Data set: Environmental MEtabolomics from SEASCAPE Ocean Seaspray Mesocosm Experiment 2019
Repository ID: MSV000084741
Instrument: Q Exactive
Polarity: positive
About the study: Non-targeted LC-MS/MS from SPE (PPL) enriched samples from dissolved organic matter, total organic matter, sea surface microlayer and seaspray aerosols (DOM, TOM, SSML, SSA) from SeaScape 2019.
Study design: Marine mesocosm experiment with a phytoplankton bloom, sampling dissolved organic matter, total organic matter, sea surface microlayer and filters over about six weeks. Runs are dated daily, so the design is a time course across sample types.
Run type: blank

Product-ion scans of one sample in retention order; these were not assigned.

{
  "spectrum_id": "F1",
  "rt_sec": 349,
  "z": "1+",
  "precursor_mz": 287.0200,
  "mz_array": [68.0492,92.0495,108.0442,110.0597,132.0136,156.0114,158.0070,177.0679,242.1756,287.0183],
  "intensity_array": [35,21,376,25,33,1000,136,46,26,24]
}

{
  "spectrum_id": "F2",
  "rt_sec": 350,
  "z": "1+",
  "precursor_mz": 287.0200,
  "mz_array": [68.0492,92.0491,108.0442,110.0600,132.0135,156.0113,158.0068,177.0677,242.1752,287.0186],
  "intensity_array": [35,22,350,27,43,1000,112,41,23,23]
}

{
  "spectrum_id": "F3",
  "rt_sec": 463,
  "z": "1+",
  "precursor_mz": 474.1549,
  "mz_array": [90.9477,108.9582,151.9768,242.0241,256.0399,260.0339,261.0416,278.0447,279.0544,283.0520,298.0860,304.0668,326.0792,328.0967,344.0942,346.1071,370.0718],
  "intensity_array": [35,39,54,78,144,326,281,1000,36,46,147,32,58,116,26,429,115]
}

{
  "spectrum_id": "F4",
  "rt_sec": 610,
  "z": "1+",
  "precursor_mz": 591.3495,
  "mz_array": [84.0340,84.9490,89.0596,106.8769,120.0377,171.9129,181.9351,233.1319,274.1338,278.1902,329.1400,403.3766,481.5152],
  "intensity_array": [47,50,115,44,48,55,47,329,60,1000,56,51,55]
}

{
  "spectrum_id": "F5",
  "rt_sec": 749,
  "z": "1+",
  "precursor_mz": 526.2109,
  "mz_array": [171.0473,230.0301,230.9796,248.9918,254.0661,272.0767,288.0166,307.0115,312.0536,314.1234,325.0265,330.0647,354.1031,364.0523,365.0316,383.0432,406.0951,490.1900],
  "intensity_array": [199,36,35,55,435,356,259,384,1000,89,49,148,43,75,88,640,422,100]
}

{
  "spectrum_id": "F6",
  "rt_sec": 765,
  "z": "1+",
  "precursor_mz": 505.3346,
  "mz_array": [505.2430,505.2766,505.3349,505.4273],
  "intensity_array": [55,102,1000,28]
}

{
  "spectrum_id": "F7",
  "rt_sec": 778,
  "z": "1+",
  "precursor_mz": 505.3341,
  "mz_array": [504.2794,505.2420,505.2771,505.3499,505.4269],
  "intensity_array": [6,47,131,1000,31]
}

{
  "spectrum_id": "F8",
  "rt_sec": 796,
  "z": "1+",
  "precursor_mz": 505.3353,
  "mz_array": [504.2301,504.2615,504.3226,505.2427,505.2713,505.3347],
  "intensity_array": [7,10,175,43,47,1000]
}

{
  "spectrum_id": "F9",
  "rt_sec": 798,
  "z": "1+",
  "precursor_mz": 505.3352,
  "mz_array": [504.2299,504.2615,504.3222,505.2416,505.2727,505.3340],
  "intensity_array": [12,14,194,51,70,1000]
}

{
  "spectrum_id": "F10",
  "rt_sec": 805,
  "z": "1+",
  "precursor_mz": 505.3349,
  "mz_array": [504.2286,504.2613,504.3218,505.2405,505.2714,505.3338],
  "intensity_array": [7,12,155,46,66,1000]
}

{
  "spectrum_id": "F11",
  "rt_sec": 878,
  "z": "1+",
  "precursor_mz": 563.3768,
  "mz_array": [559.0247],
  "intensity_array": [1000]
}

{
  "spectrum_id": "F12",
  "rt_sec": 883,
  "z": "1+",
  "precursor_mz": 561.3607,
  "mz_array": [561.2523,561.2919,561.3781,561.4694],
  "intensity_array": [49,100,1000,28]
}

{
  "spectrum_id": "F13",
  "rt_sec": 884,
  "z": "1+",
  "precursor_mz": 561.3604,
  "mz_array": [561.2510,561.2916,561.3776],
  "intensity_array": [48,108,1000]
}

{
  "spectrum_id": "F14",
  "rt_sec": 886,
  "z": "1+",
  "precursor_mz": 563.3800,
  "mz_array": [562.2976,562.3848,563.2662,563.3073,563.3957],
  "intensity_array": [16,114,57,122,1000]
}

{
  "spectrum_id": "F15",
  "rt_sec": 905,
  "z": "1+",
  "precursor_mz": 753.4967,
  "mz_array": [57.9418,61.0042,62.8904,78.9659,79.9898,108.0476,420.4586,616.7573],
  "intensity_array": [977,901,935,916,829,840,955,1000]
}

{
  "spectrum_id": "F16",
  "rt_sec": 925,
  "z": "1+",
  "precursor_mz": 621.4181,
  "mz_array": [621.2912,621.3423,621.4431,621.5450],
  "intensity_array": [61,159,1000,42]
}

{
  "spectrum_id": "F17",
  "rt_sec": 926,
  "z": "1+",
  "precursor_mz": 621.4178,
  "mz_array": [621.2908,621.3410,621.4413,621.5447],
  "intensity_array": [56,142,1000,38]
}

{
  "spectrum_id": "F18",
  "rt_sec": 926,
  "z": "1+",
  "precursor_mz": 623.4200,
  "mz_array": [58.0289,149.9881,178.0434,312.9999,410.2863,500.5804,563.5532],
  "intensity_array": [851,989,1000,1000,968,890,873]
}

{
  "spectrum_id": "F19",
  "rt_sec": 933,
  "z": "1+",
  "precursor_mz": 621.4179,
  "mz_array": [621.2910,621.3400,621.4401],
  "intensity_array": [56,124,1000]
}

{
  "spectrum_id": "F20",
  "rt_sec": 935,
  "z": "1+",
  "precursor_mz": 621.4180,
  "mz_array": [621.2911,621.3397,621.4403],
  "intensity_array": [55,125,1000]
}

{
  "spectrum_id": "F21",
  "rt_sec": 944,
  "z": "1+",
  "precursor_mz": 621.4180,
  "mz_array": [621.2904,621.3427,621.4446,621.5443],
  "intensity_array": [46,186,1000,46]
}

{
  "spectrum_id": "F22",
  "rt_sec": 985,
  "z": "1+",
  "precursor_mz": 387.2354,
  "mz_array": [185.0959,329.2297,387.2398],
  "intensity_array": [13,113,1000]
}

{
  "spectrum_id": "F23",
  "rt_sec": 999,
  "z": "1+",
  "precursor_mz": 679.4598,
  "mz_array": [679.3168,679.3723,679.4903],
  "intensity_array": [55,157,1000]
}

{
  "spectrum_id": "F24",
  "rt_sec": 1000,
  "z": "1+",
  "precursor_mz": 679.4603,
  "mz_array": [679.3168,679.3738,679.4916,679.6041],
  "intensity_array": [61,171,1000,50]
}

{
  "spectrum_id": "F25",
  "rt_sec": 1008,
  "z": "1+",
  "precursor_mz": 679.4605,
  "mz_array": [679.3174,679.3784,679.4943,679.6053],
  "intensity_array": [58,217,1000,65]
}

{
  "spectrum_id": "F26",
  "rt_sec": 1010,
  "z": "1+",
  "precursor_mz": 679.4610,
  "mz_array": [679.3166,679.3746,679.4924,679.6041],
  "intensity_array": [62,184,1000,57]
}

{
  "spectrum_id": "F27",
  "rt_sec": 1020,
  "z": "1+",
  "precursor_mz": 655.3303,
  "mz_array": [57.0475,62.0018,86.0297,89.0704,133.1069,173.1305,287.1838,318.3175,341.1670,369.1516,423.2055,430.4224,437.2214,455.2274,509.2843,527.2940,569.2715,593.1387],
  "intensity_array": [133,123,126,158,126,125,131,125,146,1000,471,130,284,615,407,312,252,195]
}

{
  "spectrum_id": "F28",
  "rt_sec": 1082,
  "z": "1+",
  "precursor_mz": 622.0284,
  "mz_array": [62.9815,125.9913,210.9976,269.9367,287.9473,289.9430,290.9263,323.1227,331.9533,351.9597,393.9701,413.9765,415.9721,455.9868,475.9932,477.9885,540.0051,558.0337],
  "intensity_array": [236,107,152,95,95,171,101,1000,283,204,433,211,180,281,263,403,647,163]
}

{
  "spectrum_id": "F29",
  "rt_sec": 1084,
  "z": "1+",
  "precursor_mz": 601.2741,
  "mz_array": [62.9815,210.9976,229.0086,323.1228],
  "intensity_array": [279,208,24,1000]
}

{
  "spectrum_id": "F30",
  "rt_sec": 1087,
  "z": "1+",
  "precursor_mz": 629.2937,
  "mz_array": [277.1161,278.1193,303.0953,304.0981,349.1888,350.1926,375.1683,451.1590,452.1620,497.2525,498.2532,523.2316,524.2346,629.2946],
  "intensity_array": [1000,118,562,64,402,71,76,391,99,122,37,307,105,910]
}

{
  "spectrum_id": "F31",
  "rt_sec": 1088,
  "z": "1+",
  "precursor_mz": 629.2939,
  "mz_array": [277.1158,278.1188,303.0950,304.0981,349.1884,350.1917,375.1682,451.1587,452.1619,497.2521,498.2553,523.2310,524.2339,629.2938],
  "intensity_array": [1000,100,490,45,371,61,62,302,57,101,25,267,69,797]
}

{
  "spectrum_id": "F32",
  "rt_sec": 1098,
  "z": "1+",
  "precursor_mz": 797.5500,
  "mz_array": [50.0510,68.0051,111.0971,114.0573,140.0361,156.8798,209.0808,226.9696,413.7847,421.6578,435.3326,613.5234,718.3289],
  "intensity_array": [725,832,799,997,1000,845,913,931,913,798,850,796,886]
}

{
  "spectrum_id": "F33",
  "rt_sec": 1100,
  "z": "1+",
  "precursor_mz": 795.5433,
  "mz_array": [788.2546],
  "intensity_array": [1000]
}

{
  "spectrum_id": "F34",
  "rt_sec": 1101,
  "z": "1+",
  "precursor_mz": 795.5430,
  "mz_array": [331.2136],
  "intensity_array": [1000]
}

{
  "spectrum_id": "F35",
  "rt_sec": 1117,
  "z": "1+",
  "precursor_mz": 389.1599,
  "mz_array": [91.0540,171.0140,229.0340,247.0453,287.0547,305.0655,323.0766],
  "intensity_array": [23,170,34,1000,22,45,503]
}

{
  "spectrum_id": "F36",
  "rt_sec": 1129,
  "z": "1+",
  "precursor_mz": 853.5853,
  "mz_array": [331.2132],
  "intensity_array": [1000]
}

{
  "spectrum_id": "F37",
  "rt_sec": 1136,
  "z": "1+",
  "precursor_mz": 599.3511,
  "mz_array": [83.0853,123.1167,194.0915,225.1097,226.1132,365.2298,366.2332,367.2085,412.2307,413.2338,505.3499,506.3527,507.3289,552.3504],
  "intensity_array": [47,156,36,285,24,1000,161,37,166,25,342,81,40,39]
}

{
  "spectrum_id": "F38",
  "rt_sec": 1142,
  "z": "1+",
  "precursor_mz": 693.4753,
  "mz_array": [525.2903],
  "intensity_array": [1000]
}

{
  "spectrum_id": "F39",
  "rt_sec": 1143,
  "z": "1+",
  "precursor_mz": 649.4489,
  "mz_array": [481.2619],
  "intensity_array": [1000]
}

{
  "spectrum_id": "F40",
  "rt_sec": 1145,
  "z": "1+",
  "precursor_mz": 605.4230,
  "mz_array": [437.2355],
  "intensity_array": [1000]
}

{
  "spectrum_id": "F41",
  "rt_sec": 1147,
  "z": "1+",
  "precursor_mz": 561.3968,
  "mz_array": [393.2077],
  "intensity_array": [1000]
}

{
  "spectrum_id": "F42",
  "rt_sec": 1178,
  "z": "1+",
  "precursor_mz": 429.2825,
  "mz_array": [129.0545,169.0834,173.1325,317.0989],
  "intensity_array": [735,686,1000,976]
}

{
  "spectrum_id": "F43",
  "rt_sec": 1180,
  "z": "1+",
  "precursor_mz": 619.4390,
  "mz_array": [619.3132,619.3596,619.4594,619.5645],
  "intensity_array": [43,110,1000,30]
}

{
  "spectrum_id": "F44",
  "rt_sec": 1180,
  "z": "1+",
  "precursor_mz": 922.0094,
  "mz_array": [175.9885,247.9328,250.9124,256.9666,319.9339,321.9296,339.9403,341.9361,342.9184,433.9432,453.9495,454.9334,545.9567,565.9631,566.9525,677.9767,789.9905,922.0106],
  "intensity_array": [303,391,317,214,276,1000,200,411,207,393,542,235,263,684,149,535,378,534]
}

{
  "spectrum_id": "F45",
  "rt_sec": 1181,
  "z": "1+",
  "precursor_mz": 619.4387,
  "mz_array": [619.3135,619.3620,619.4636,619.5642],
  "intensity_array": [54,143,1000,42]
}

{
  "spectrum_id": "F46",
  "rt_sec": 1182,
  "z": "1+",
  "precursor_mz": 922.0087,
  "mz_array": [175.9883,247.9325,250.9121,256.9665,319.9341,320.9168,321.9295,339.9396,341.9359,342.9185,433.9431,453.9492,454.9334,545.9567,565.9630,566.9522,678.0050,790.0336],
  "intensity_array": [263,378,308,272,243,108,1000,222,413,227,362,555,202,310,682,151,418,324]
}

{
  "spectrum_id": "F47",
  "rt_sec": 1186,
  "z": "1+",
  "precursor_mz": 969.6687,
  "mz_array": [62.0914,66.0507,81.9260,145.8521,187.0057,197.8326,282.2670,286.9269,310.7528,315.9756,344.8110,377.7505,483.0871,576.6982,592.7285,601.5921,751.8046,921.3355],
  "intensity_array": [1000,661,649,658,802,640,619,635,641,675,632,735,755,708,689,717,709,819]
}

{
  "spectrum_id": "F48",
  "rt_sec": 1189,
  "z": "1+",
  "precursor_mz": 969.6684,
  "mz_array": [57.9935,62.9936,73.0070,110.0134,144.0282,214.9825,353.8822,535.7596,570.2129,729.8918,960.0433],
  "intensity_array": [828,792,927,752,848,975,808,903,868,856,1000]
}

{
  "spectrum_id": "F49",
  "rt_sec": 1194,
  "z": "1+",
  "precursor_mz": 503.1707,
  "mz_array": [50.0485,62.0000,70.9048,101.9861,153.0557,165.8459,196.8530,229.2227,235.0765,249.1830,295.1997,361.0452,423.2312,436.5296,443.2274,503.1712],
  "intensity_array": [54,53,55,57,56,65,61,73,87,58,65,71,64,58,87,1000]
}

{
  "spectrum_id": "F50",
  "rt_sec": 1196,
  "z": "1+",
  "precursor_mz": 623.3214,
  "mz_array": [229.1234,233.1536,247.1328,343.1194,347.1866,357.1350,375.1473,399.1474,403.1750,417.1537,531.2856,563.2289,563.2996],
  "intensity_array": [85,1000,661,29,23,24,32,25,286,114,37,38,457]
}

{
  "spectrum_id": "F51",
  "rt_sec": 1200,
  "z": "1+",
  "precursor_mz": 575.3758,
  "mz_array": [233.1536],
  "intensity_array": [1000]
}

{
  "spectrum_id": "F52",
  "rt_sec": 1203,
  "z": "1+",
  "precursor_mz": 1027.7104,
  "mz_array": [67.9284,80.0514,166.0097,180.8843,262.8759,267.2960,306.2896,317.8575,321.8741,332.9503,558.5317,581.1313,595.8114,722.4125,897.2871],
  "intensity_array": [785,734,630,659,625,632,628,620,625,723,649,671,685,648,1000]
}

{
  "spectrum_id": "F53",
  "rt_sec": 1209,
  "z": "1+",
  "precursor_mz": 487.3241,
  "mz_array": [487.2367,487.2680,487.3378],
  "intensity_array": [65,102,1000]
}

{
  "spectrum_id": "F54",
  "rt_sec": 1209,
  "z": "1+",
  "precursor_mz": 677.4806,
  "mz_array": [600.6932],
  "intensity_array": [1000]
}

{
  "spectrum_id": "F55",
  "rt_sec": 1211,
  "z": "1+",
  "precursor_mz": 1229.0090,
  "mz_array": [173.9925,175.9881,247.9323,250.9120,288.0019,321.9291,330.9058,342.9184,404.9026,424.9089,453.9493,496.9081,516.9159,536.9220,628.9293,648.9340,740.9413,760.9475],
  "intensity_array": [90,130,332,129,114,422,1000,110,845,173,97,92,601,304,250,196,123,91]
}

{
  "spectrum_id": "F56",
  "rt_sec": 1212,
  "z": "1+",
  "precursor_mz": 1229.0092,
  "mz_array": [173.9931,175.9879,245.9370,247.9324,250.9112,288.0020,321.9286,330.9058,342.9199,404.9025,424.9174,453.9541,516.9155,536.9222,628.9523,648.9635,740.9776,760.9880],
  "intensity_array": [126,121,90,292,87,109,403,1000,91,791,151,110,675,312,263,178,132,85]
}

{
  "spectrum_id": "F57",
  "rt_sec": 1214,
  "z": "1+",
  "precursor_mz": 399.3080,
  "mz_array": [199.1128,255.1742,259.1694,273.2214],
  "intensity_array": [188,284,145,1000]
}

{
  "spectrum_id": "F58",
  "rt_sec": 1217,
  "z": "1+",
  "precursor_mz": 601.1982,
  "mz_array": [95.0162,95.0494,171.0471,195.0829,225.0432,227.0229,229.0192,230.0474,230.9983,245.0657,303.0724,465.1101,541.0762,541.1588,583.2111],
  "intensity_array": [29,23,1000,69,81,32,43,28,33,77,67,521,55,491,25]
}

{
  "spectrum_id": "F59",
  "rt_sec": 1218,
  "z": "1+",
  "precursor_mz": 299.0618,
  "mz_array": [55.0214,62.9464,65.0371,67.0748,73.0404,75.0470,89.0440,231.8782,235.8727,238.2084,283.0486,285.0263],
  "intensity_array": [202,178,292,164,170,172,194,276,185,187,378,1000]
}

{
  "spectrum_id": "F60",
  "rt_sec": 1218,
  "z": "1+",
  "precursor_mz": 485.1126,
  "mz_array": [108.0979,116.8456,117.0547,121.9080,126.1443,247.0322,250.0978,310.1604,350.7330,365.9587,368.2391,410.2313,424.2990,455.0210,469.0397,485.1124],
  "intensity_array": [20,12,41,15,14,13,13,14,15,12,15,14,14,12,13,1000]
}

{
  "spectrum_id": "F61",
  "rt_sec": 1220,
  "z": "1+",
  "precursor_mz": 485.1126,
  "mz_array": [76.8915,132.9016,176.8461,254.1965,338.8056,346.2753,350.8253,393.8537,425.2341,485.1127],
  "intensity_array": [33,35,33,36,37,152,34,37,35,1000]
}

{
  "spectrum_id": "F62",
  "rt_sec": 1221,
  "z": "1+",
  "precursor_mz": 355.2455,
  "mz_array": [91.0572,285.0101,355.2458],
  "intensity_array": [17,6,1000]
}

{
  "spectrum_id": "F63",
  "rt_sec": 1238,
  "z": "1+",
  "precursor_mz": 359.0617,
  "mz_array": [91.0557,116.0546,268.9785,270.9576,272.9735,283.0305,285.0096,286.9890,288.9683,290.9475,290.9828,303.0201,304.9996,323.0110,343.0309,345.0101,359.0617],
  "intensity_array": [40,24,716,21,52,126,97,534,137,37,15,50,271,15,31,66,1000]
}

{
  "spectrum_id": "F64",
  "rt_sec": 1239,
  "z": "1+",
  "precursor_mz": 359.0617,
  "mz_array": [91.0558,116.0546,229.9734,268.9783,270.9596,272.9731,283.0304,285.0094,286.9890,288.9681,290.9473,303.0202,304.9995,323.0110,343.0301,345.0104,359.0614],
  "intensity_array": [45,44,19,729,20,65,134,102,503,120,37,55,279,17,26,73,1000]
}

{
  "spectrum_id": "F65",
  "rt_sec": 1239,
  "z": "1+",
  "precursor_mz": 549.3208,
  "mz_array": [233.1537,234.1570,549.3209],
  "intensity_array": [1000,133,831]
}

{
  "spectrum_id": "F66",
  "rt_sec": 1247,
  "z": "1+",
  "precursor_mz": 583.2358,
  "mz_array": [58.9063,90.9348,95.1142,124.8761,182.8327,252.9810,267.7798,368.4141,404.0261,432.0489,443.9780,450.8353,469.1999],
  "intensity_array": [544,623,590,602,661,1000,642,619,741,630,630,693,645]
}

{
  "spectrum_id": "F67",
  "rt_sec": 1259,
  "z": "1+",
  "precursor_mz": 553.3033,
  "mz_array": [117.0544,375.1674,376.1764],
  "intensity_array": [256,1000,194]
}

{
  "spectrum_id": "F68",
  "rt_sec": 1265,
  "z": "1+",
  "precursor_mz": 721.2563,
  "mz_array": [91.0538,171.0140,171.0472,195.0838,229.0009,229.0181,230.0464,230.9971,247.0449,249.0076,287.0597,303.0538,305.0504,323.0766,467.1228,525.1100,543.1204,619.1525],
  "intensity_array": [50,84,1000,80,29,187,30,105,521,79,62,42,35,381,142,151,266,125]
}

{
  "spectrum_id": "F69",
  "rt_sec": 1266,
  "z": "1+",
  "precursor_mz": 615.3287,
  "mz_array": [91.0573,93.9085,179.8715,225.0441,459.2585,487.2554,503.2522,513.2253,526.2496,531.2355,545.2886,573.1690,573.2095,573.3008],
  "intensity_array": [30,22,20,27,33,29,39,349,27,483,104,59,89,1000]
}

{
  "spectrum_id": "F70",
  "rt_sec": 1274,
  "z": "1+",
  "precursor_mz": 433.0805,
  "mz_array": [73.0468,91.0572,93.0370,114.0730,151.9139,169.0679,268.9778,283.2634,285.0099,286.9893,303.0199,304.9996,323.1382,339.0421,345.0096,347.1404,375.3217,433.0789],
  "intensity_array": [77,1000,104,218,51,945,288,369,590,186,350,52,662,50,397,71,204,297]
}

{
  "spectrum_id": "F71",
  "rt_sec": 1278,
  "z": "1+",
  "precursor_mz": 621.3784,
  "mz_array": [233.1537,235.1689,241.1559,271.1303,299.1617,313.1768,314.1854,329.1362,330.1449,331.1529,355.1871,387.2144,391.2594,395.2278,449.2765,451.2836,491.3248,505.3311],
  "intensity_array": [146,60,52,63,151,86,1000,203,56,126,112,289,64,59,40,295,54,87]
}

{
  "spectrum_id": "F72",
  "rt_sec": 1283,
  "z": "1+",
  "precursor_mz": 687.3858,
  "mz_array": [187.1118,513.2981,514.3134,515.2513,515.3130,516.3320,531.2888,533.3385,541.3083,542.3088,558.3153,559.3222,560.3270,573.3724,601.2751,601.3736,602.3766,645.3700],
  "intensity_array": [33,219,39,69,667,142,43,39,65,27,77,508,122,33,131,1000,231,54]
}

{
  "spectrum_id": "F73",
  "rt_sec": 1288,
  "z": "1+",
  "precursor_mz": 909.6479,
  "mz_array": [64.0961,66.9625,82.0625,91.8602,111.1390,125.8731,186.1281,199.1432,265.9060,337.0052,354.9967,377.8625,478.9337,539.4359,569.7031,590.5059,645.9487,736.0679],
  "intensity_array": [578,694,613,607,577,658,600,574,609,623,586,611,577,725,625,1000,709,668]
}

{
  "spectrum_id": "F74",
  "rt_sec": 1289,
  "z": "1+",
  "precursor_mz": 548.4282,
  "mz_array": [94.9450,143.8728,233.1539,241.2691,250.1777,251.1800,252.0866,278.1586,321.2411,336.2503,433.2351,451.2545,507.3102,548.4282],
  "intensity_array": [9,10,80,9,422,44,9,9,42,9,50,21,170,1000]
}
